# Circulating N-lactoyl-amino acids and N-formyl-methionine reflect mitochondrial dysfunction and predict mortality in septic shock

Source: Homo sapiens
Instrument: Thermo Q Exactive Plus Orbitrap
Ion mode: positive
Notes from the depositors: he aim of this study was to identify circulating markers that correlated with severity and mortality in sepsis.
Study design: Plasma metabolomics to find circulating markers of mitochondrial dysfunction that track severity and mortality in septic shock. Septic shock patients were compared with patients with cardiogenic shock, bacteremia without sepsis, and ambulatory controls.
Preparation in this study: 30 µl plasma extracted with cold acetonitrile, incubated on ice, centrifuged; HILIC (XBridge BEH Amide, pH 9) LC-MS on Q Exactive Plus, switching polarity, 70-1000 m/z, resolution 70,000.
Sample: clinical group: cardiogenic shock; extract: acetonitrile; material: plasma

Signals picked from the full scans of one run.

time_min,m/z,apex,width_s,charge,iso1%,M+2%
5.29,334.140,6.1e5,6,-,-,-
5.29,337.064,4.1e5,5,-,-,-
5.29,443.145,2.7e5,9,-,-,-
5.29,227.103,1.6e5,14,-,-,-
5.29,141.041,1.2e5,12,-,-,-
5.29,208.100,1.1e5,5,-,-,-
5.29,101.071,7.8e4,11,-,-,-
5.31,102.055,8.1e5,6,-,-,-
5.31,210.062,3.0e5,5,-,-,-
5.31,205.101,2.9e5,5,-,-,-
5.31,227.139,2.7e5,7,-,-,-
5.31,597.273,2.5e5,5,-,-,-
5.31,313.115,1.7e5,13,-,-,-
5.31,213.123,1.6e5,6,-,-,-
5.31,137.084,1.4e5,5,-,-,-
5.33,114.092,1.8e6,9,1,6,-
5.33,267.109,1.2e6,5,1,10,-
5.33,191.018,7.6e5,6,-,-,-
5.33,289.089,6.4e5,5,-,-,-
5.33,346.222,5.5e5,5,-,-,-
5.33,88.076,5.0e5,14,-,-,-
5.33,544.260,4.0e5,5,-,-,-
5.33,444.153,3.3e5,8,-,-,-
5.33,75.055,2.2e5,13,-,-,-
5.33,226.155,1.9e5,7,-,-,-
5.33,85.040,1.9e5,23,-,-,-
5.33,267.120,1.8e5,8,-,-,-
5.33,259.093,1.8e5,5,-,-,-
5.33,99.055,1.7e5,28,-,-,-
5.33,170.092,1.6e5,21,-,-,-
5.33,200.014,1.6e5,7,-,-,-
5.33,194.103,1.1e5,15,-,-,-
5.33,311.086,9.7e4,7,-,-,-
5.35,148.043,1.5e6,5,-,-,-
5.35,161.092,1.3e6,5,-,-,-
5.35,120.066,9.1e5,12,-,-,-
5.35,215.139,7.7e5,19,1,12,-
5.35,213.000,6.7e5,4,-,-,-
5.35,93.065,4.7e5,5,-,-,-
5.35,159.077,4.6e5,5,-,-,-
5.35,486.187,4.3e5,5,-,-,-
5.35,344.207,4.2e5,6,-,-,-
5.35,553.247,4.1e5,5,-,-,-
5.35,531.182,4.0e5,5,-,-,-
5.35,381.028,3.7e5,4,-,-,-
5.35,184.058,2.9e5,7,-,-,-
5.35,319.136,2.5e5,4,-,-,-
5.35,230.186,2.2e5,7,-,-,-
5.35,202.069,2.2e5,12,-,-,-
5.35,119.073,1.9e5,5,-,-,-
5.35,76.076,1.5e5,7,-,-,-
5.35,187.144,1.5e5,6,-,-,-
5.35,224.095,1.3e5,19,-,-,-
5.35,117.102,1.2e5,6,-,-,-
5.35,176.092,1.2e5,6,-,-,-
5.35,190.119,9.7e4,6,-,-,-
5.37,166.086,1.9e6,5,1,11,-
5.37,160.097,1.8e6,6,1,7,-
5.37,249.037,8.1e5,4,-,-,-
5.37,86.060,6.2e5,6,-,-,-
5.37,194.118,5.7e5,23,1,12,-
5.37,301.176,5.5e5,5,-,-,-
5.37,279.048,4.7e5,5,-,-,-
5.37,131.082,2.9e5,5,-,-,-
5.37,375.098,2.7e5,6,-,-,-
5.39,569.221,1.1e6,4,-,-,-
5.39,203.139,4.6e5,6,-,-,-
5.39,129.066,4.5e5,12,-,-,-
5.39,613.247,3.1e5,6,-,-,-
5.39,176.128,2.9e5,6,-,-,-
5.39,78.956,2.0e5,9,-,-,-
5.39,446.136,1.6e5,6,-,-,-
5.39,226.972,1.1e5,6,-,-,-
5.41,601.106,1.8e6,4,-,-,-
5.41,181.037,1.7e6,5,-,-,-
5.41,481.168,9.8e5,5,-,-,-
5.41,198.053,6.3e5,6,-,-,-
5.41,685.127,5.2e5,4,-,-,-
5.41,282.903,4.3e5,8,-,-,-
5.41,204.042,4.2e5,4,-,-,-
5.41,476.744,1.7e5,5,-,-,-
5.41,284.902,1.0e5,6,-,-,-
5.43,156.042,1.3e6,14,-,-,-
5.43,655.057,1.2e6,4,-,-,-
5.43,460.239,9.3e5,6,-,-,-
5.43,256.982,9.3e5,7,-,-,-
5.43,244.947,8.0e5,8,-,-,-
5.43,519.124,7.2e5,5,-,-,-
5.43,182.058,6.9e5,7,-,-,-
5.43,641.101,6.4e5,5,-,-,-
5.43,274.910,5.4e5,13,-,-,-
5.43,267.111,5.2e5,14,-,-,-
5.43,179.982,4.8e5,5,-,-,-
5.43,200.068,4.3e5,5,-,-,-
5.43,166.951,3.8e5,10,-,-,-
5.43,263.003,3.8e5,6,-,-,-
5.43,242.079,3.1e5,8,-,-,-
5.43,158.021,2.6e5,6,-,-,-
5.43,169.961,2.4e5,12,-,-,-
5.43,246.946,1.6e5,6,-,-,-
5.43,317.004,1.3e5,5,-,-,-
5.43,158.040,1.1e5,12,-,-,-
5.43,281.090,9.4e4,5,-,-,-
5.43,191.982,9.1e4,7,-,-,-
5.45,336.853,2.7e5,15,-,-,-
5.45,454.832,2.2e5,13,-,-,-
5.45,232.074,1.5e5,12,-,-,-
5.45,212.956,1.3e5,8,-,-,-
5.45,276.908,1.0e5,7,-,-,-
5.47,330.819,1.3e6,15,-,-,-
5.47,472.785,9.7e5,14,-,-,-
5.47,214.084,9.5e5,5,-,-,-
5.47,414.897,8.9e5,8,-,-,-
5.47,437.142,8.2e5,5,-,-,-
5.47,475.098,6.5e5,3,-,-,-
5.47,220.902,5.7e5,13,-,-,-
5.47,512.874,4.8e5,7,-,-,-
5.47,474.784,4.7e5,14,-,-,-
5.47,121.923,4.6e5,14,-,-,-
5.47,532.806,4.6e5,14,-,-,-
5.47,736.715,4.2e5,7,-,-,-
5.47,608.718,4.1e5,7,-,-,-
5.47,766.713,4.0e5,7,-,-,-
5.47,428.795,3.9e5,15,-,-,-
5.47,715.748,3.8e5,6,-,-,-
5.47,617.771,3.6e5,5,-,-,-
5.47,632.782,3.3e5,10,-,-,-
5.47,637.739,2.7e5,5,-,-,-
5.47,416.895,2.7e5,8,-,-,-
5.47,109.917,2.6e5,13,-,-,-
5.47,806.668,2.4e5,8,-,-,-
5.47,786.699,2.4e5,5,-,-,-
5.47,572.760,2.3e5,12,-,-,-
5.47,815.722,2.3e5,6,-,-,-
5.47,416.855,2.2e5,9,-,-,-
5.47,785.702,2.2e5,5,-,-,-
5.47,514.833,2.1e5,8,-,-,-
5.47,670.716,2.1e5,13,-,-,-
5.47,114.893,2.1e5,13,-,-,-
5.47,390.858,1.9e5,10,-,-,-
5.47,534.785,1.8e5,14,-,-,-
5.47,624.749,1.7e5,13,-,-,-
5.47,572.741,1.6e5,5,-,-,-
5.47,434.830,1.5e5,14,-,-,-
5.47,722.725,1.5e5,9,-,-,-
5.47,708.827,1.4e5,6,-,-,-
5.47,180.878,1.2e5,14,-,-,-
5.47,342.924,1.2e5,6,-,-,-
5.47,276.868,1.2e5,13,-,-,-
5.47,657.707,1.1e5,5,-,-,-
5.47,534.824,1.1e5,9,-,-,-
5.49,568.783,1.8e6,7,1,14,44
5.49,628.803,1.6e6,10,1,11,49
5.49,530.827,1.6e6,10,1,10,47
5.49,140.936,1.5e6,13,-,-,-
5.49,486.837,1.3e6,9,1,10,45
5.49,532.845,1.3e6,7,1,9,12
5.49,822.779,1.2e6,5,1,14,61
5.49,374.809,1.1e6,15,-,-,-
5.49,862.714,1.0e6,6,1,42,70
5.49,434.867,1.0e6,7,-,-,-
5.49,630.822,1.0e6,5,1,11,-
5.49,318.879,1.0e6,9,-,-,-
5.49,122.925,9.6e5,13,-,-,-
5.49,584.815,8.8e5,8,-,-,-
5.49,416.212,7.5e5,6,-,-,-
5.49,630.781,7.1e5,14,-,-,-
5.49,194.905,6.3e5,13,-,-,-
5.49,388.860,6.2e5,10,-,-,-
5.49,276.850,6.2e5,14,-,-,-
5.49,112.896,6.1e5,13,-,-,-
5.49,960.691,5.9e5,6,-,-,-
5.49,77.927,5.6e5,13,-,-,-
5.49,185.939,5.4e5,7,-,-,-
5.49,110.027,5.4e5,6,-,-,-
5.49,716.747,5.0e5,5,-,-,-
5.49,728.801,4.7e5,5,-,-,-
5.49,376.825,4.7e5,9,-,-,-
5.49,432.851,4.4e5,10,-,-,-
5.49,804.672,4.3e5,6,-,-,-
5.49,668.736,4.2e5,8,-,-,-
5.49,376.806,4.2e5,8,-,-,-
5.49,920.756,3.9e5,5,-,-,-
5.49,570.762,3.8e5,8,-,-,-
5.49,294.880,3.7e5,13,-,-,-
5.49,84.911,3.5e5,15,-,-,-
5.49,320.877,3.5e5,10,-,-,-
5.49,586.812,3.3e5,6,-,-,-
5.49,610.851,3.3e5,7,-,-,-
5.49,670.738,3.3e5,10,-,-,-
5.49,618.771,3.1e5,8,-,-,-
5.49,138.933,3.1e5,12,-,-,-
5.49,706.695,3.0e5,7,-,-,-
5.49,687.724,3.0e5,9,-,-,-
5.49,356.855,2.8e5,14,-,-,-
5.49,768.717,2.8e5,7,-,-,-
5.49,474.803,2.6e5,10,-,-,-
5.49,670.759,2.5e5,9,-,-,-
5.49,686.728,2.5e5,5,-,-,-
5.49,534.804,2.5e5,13,-,-,-
